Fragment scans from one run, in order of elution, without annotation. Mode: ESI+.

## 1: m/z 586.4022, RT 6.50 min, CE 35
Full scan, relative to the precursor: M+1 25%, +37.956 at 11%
m/e: 351.857, 468.674
Intensity: 100, 42

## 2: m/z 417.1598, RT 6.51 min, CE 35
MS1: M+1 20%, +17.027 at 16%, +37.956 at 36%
m/e: 162.958, 255.100, 288.432
Intensity: 18, 100, 44

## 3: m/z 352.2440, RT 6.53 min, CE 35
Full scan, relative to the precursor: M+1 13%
m/e: 118.244, 235.066
Intensity: 7, 100

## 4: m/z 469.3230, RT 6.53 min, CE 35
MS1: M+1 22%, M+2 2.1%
m/e: 235.153, 351.789
Intensity: 60, 100

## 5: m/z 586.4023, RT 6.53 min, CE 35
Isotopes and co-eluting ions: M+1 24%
m/e: 235.141, 351.029, 351.957, 468.875
Intensity: 55, 14, 72, 100

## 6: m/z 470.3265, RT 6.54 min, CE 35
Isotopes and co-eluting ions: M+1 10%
m/e: 235.200, 351.806, 352.919
Intensity: 41, 100, 10

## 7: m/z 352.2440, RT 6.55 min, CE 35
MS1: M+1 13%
m/e: 118.255, 235.128
Intensity: 7, 100

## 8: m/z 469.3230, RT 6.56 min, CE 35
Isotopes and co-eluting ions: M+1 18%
m/e: 235.205, 351.834
Intensity: 60, 100

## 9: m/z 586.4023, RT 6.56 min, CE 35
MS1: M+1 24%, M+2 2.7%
m/e: 352.077, 469.042
Intensity: 33, 100

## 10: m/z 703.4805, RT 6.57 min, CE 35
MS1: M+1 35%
m/e: 354.411, 509.040
Intensity: 86, 100

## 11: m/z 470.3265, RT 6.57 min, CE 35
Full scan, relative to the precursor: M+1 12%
m/e: 235.192, 236.209, 308.148, 351.938, 352.975, 440.164
Intensity: 61, 47, 7, 69, 100, 10

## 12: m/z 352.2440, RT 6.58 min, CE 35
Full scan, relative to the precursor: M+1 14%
m/e: 118.186, 235.135
Intensity: 5, 100

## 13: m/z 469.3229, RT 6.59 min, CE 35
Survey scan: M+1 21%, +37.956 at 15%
m/e: 235.091, 351.229, 351.955
Intensity: 67, 15, 100

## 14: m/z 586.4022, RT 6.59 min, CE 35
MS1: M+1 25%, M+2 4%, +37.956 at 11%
m/e: 272.931, 315.742, 322.844, 363.167, 468.967, 477.899
Intensity: 45, 25, 100, 40, 94, 90

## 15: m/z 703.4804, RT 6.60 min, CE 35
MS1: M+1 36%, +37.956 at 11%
m/e: 468.235, 567.346, 582.884, 585.972, 685.014
Intensity: 24, 67, 33, 100, 68

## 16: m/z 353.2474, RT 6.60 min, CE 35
m/e: 116.158, 231.994, 235.131, 236.177, 272.150, 290.276, 294.101, 306.091, 306.933, 308.040
Intensity: 9, 10, 79, 100, 6, 9, 7, 7, 8, 30

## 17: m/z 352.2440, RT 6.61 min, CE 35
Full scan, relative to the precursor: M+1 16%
m/e: 235.147
Intensity: 100

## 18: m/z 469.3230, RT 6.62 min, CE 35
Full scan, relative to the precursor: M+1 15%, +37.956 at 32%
m/e: 235.165, 351.356, 351.994
Intensity: 62, 14, 100

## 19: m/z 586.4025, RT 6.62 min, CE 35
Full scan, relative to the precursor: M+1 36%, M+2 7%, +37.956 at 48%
m/e: 244.140, 307.004, 388.976, 443.097, 464.471, 469.097, 508.327
Intensity: 11, 25, 9, 30, 41, 100, 15

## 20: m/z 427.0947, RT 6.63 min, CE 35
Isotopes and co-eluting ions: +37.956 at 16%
m/e: 298.070
Intensity: 100

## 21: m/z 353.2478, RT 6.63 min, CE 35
m/e: 207.150, 231.257, 232.068, 235.019, 236.175, 249.153, 261.185, 272.106, 308.086, 335.777
Intensity: 38, 25, 24, 100, 83, 25, 18, 62, 36, 23

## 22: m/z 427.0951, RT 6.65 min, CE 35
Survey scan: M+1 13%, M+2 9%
m/e: 298.061
Intensity: 100

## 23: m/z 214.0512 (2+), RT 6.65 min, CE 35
m/e: 74.193, 120.086, 160.471, 169.506, 191.080, 205.543, 306.027, 308.087, 338.018, 364.092
Intensity: 13, 56, 8, 21, 21, 23, 13, 100, 21, 8

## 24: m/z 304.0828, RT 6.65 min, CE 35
m/e: 171.066, 214.033, 233.210, 258.118, 268.207, 285.132, 286.110
Intensity: 8, 41, 6, 5, 4, 7, 100

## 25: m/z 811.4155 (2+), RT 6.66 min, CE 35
m/e: 666.060, 679.699, 680.430, 722.641, 736.583, 737.376, 788.487, 1164.477, 1165.485, 1221.623
Intensity: 28, 32, 51, 19, 100, 25, 14, 18, 22, 11

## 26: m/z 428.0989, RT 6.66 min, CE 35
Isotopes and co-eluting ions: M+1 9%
m/e: 298.112, 299.102
Intensity: 100, 5

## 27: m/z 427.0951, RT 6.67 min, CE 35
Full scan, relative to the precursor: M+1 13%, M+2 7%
m/e: 298.061
Intensity: 100

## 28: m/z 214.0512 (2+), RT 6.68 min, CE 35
m/e: 73.199, 74.129, 120.086, 169.508, 191.097, 205.530, 306.035, 308.107, 337.985, 364.057
Intensity: 7, 14, 57, 20, 26, 23, 13, 100, 24, 10

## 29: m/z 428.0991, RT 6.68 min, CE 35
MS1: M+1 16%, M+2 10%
m/e: 298.070, 299.044
Intensity: 100, 11

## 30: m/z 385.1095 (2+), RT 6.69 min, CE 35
m/e: 204.177, 252.116, 276.711, 294.586, 325.238, 339.050, 349.070, 353.174, 366.919, 427.100
Intensity: 23, 29, 50, 66, 54, 25, 31, 25, 100, 62

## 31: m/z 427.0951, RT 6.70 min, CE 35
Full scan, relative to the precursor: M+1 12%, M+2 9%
m/e: 298.034
Intensity: 100

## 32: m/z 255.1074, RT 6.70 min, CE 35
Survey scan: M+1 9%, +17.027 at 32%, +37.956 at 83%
m/e: 127.057, 145.091, 161.173, 162.960, 169.945, 171.183, 200.973, 219.054, 237.286, 245.733
Intensity: 5, 18, 14, 100, 4, 19, 6, 8, 42, 4

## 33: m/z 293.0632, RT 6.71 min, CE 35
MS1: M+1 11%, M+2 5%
m/e: 100.904, 147.944, 177.853, 178.834, 200.126, 215.259, 219.014, 247.201, 258.231, 274.909
Intensity: 29, 30, 51, 30, 17, 100, 54, 31, 63, 59

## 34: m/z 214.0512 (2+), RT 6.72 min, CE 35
m/e: 74.175, 120.066, 169.508, 182.515, 191.055, 205.594, 306.143, 308.125, 338.100, 364.003
Intensity: 13, 58, 18, 8, 25, 20, 12, 100, 23, 9

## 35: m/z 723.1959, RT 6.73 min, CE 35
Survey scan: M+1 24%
m/e: 396.847, 629.511, 638.684, 665.835, 679.897
Intensity: 81, 90, 37, 90, 100

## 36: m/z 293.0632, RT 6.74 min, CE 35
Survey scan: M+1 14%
m/e: 148.163, 159.072, 176.146, 227.796, 233.148, 237.013, 258.118, 261.327, 278.038, 285.972
Intensity: 48, 41, 35, 38, 100, 77, 75, 89, 45, 41

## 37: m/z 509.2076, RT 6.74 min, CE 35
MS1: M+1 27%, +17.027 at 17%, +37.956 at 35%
m/e: 254.809, 347.209, 392.683, 395.977, 472.887
Intensity: 14, 100, 7, 7, 5

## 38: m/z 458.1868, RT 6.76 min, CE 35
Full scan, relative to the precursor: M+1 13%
m/e: 293.091, 295.080, 296.196, 324.854, 439.527
Intensity: 26, 100, 52, 14, 26

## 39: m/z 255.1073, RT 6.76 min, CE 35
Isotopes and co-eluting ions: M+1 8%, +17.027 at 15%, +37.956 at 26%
m/e: 134.969, 144.940, 156.177, 163.136, 212.118, 237.209
Intensity: 5, 12, 8, 100, 5, 16

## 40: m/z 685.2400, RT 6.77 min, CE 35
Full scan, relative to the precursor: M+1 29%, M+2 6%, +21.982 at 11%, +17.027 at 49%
m/e: 342.077
Intensity: 100

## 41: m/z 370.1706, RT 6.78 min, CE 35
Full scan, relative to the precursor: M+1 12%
m/e: 227.053, 241.299, 242.067, 288.926, 293.044, 296.980, 306.347, 324.220, 352.119
Intensity: 7, 100, 12, 8, 5, 6, 4, 9, 7

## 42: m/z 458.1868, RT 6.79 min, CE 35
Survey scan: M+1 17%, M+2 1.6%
m/e: 133.878, 295.810, 352.937, 376.087
Intensity: 85, 100, 45, 64

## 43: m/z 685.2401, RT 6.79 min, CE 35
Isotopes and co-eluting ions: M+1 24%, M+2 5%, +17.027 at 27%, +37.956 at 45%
m/e: 358.060, 429.730
Intensity: 100, 100

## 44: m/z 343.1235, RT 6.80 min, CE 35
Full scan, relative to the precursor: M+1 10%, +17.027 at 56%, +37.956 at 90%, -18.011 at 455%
m/e: 130.078, 162.942, 258.936, 259.774, 271.291, 288.916, 315.287, 325.009, 326.153, 328.188
Intensity: 19, 19, 41, 15, 20, 29, 29, 100, 75, 26

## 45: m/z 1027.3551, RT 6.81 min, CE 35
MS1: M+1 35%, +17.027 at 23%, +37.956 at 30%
m/e: 1010.142
Intensity: 100

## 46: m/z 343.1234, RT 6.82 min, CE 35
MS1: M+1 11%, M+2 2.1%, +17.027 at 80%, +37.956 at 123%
m/e: 217.141, 258.928, 288.771, 289.854, 313.168, 314.317, 315.156, 325.078, 325.856, 328.111
Intensity: 11, 17, 33, 39, 17, 15, 10, 100, 38, 15

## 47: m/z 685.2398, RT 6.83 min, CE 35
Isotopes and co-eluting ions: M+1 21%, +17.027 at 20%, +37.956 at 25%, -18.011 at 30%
m/e: 267.247, 520.056
Intensity: 100, 89

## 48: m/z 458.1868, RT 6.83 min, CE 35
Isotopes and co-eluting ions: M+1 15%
m/e: 134.113, 223.164, 308.277, 439.209, 440.133
Intensity: 100, 16, 42, 18, 18

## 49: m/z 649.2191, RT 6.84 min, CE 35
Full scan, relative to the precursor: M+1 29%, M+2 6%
m/e: 252.927, 354.522
Intensity: 77, 100

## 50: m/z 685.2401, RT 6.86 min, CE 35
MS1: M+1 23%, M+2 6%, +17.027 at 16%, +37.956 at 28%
m/e: 430.114, 667.040
Intensity: 59, 100

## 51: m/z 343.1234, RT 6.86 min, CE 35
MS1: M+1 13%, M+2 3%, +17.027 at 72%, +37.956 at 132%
m/e: 127.030, 163.985, 259.051, 275.236, 288.916, 289.773, 314.914, 324.865, 326.920, 327.993
Intensity: 16, 16, 22, 8, 52, 6, 50, 100, 21, 11

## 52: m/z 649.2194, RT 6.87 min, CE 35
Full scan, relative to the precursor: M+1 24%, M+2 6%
m/e: 325.232
Intensity: 100

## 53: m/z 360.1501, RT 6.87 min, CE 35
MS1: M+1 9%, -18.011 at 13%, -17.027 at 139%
m/e: 163.048, 288.825, 306.797, 324.105, 324.949, 342.093, 342.775, 344.032, 345.078, 346.130
Intensity: 13, 27, 14, 21, 100, 13, 63, 27, 11, 13

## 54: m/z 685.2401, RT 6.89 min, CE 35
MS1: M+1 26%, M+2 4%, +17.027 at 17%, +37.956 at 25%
m/e: 355.114, 428.660
Intensity: 100, 14

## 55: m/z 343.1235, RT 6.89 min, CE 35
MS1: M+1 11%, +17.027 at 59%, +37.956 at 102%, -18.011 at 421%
m/e: 145.141, 180.076, 217.962, 254.106, 281.231, 289.027, 290.047, 324.865, 325.839, 326.923
Intensity: 21, 22, 10, 11, 13, 100, 23, 100, 19, 9

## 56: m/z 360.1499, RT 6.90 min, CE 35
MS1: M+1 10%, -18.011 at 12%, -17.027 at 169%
m/e: 162.999, 289.081, 306.874, 324.126, 324.794, 342.046, 342.798, 344.126, 345.075, 346.029
Intensity: 13, 16, 15, 18, 100, 10, 70, 31, 12, 20

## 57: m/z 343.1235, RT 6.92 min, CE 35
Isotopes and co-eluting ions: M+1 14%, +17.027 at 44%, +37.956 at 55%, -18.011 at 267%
m/e: 143.908, 163.034, 164.017, 260.212, 289.979, 306.305, 311.092, 315.233, 324.979, 325.851
Intensity: 9, 13, 10, 10, 46, 21, 9, 22, 100, 66

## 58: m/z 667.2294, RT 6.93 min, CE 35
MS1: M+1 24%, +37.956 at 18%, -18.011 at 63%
m/e: 503.935, 505.192, 607.354, 625.298, 648.214, 649.461
Intensity: 36, 74, 68, 100, 62, 77

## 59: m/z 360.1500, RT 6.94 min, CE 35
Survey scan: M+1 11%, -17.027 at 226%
m/e: 127.156, 163.065, 288.839, 306.906, 324.067, 324.824, 342.156, 342.807, 344.095, 346.204
Intensity: 9, 11, 20, 11, 19, 100, 11, 60, 31, 12

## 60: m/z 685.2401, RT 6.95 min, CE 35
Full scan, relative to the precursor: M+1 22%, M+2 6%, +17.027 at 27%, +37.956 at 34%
m/e: 324.794, 414.500, 430.152, 445.768, 666.794
Intensity: 89, 90, 39, 82, 100

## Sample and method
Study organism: Spinacia oleracea
Mass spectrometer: LTQ-FT (Thermo Fisher Scientific)
Sample: cultivar: Nihon; treatment: no film; organism: Spinacia oleracea
Accession: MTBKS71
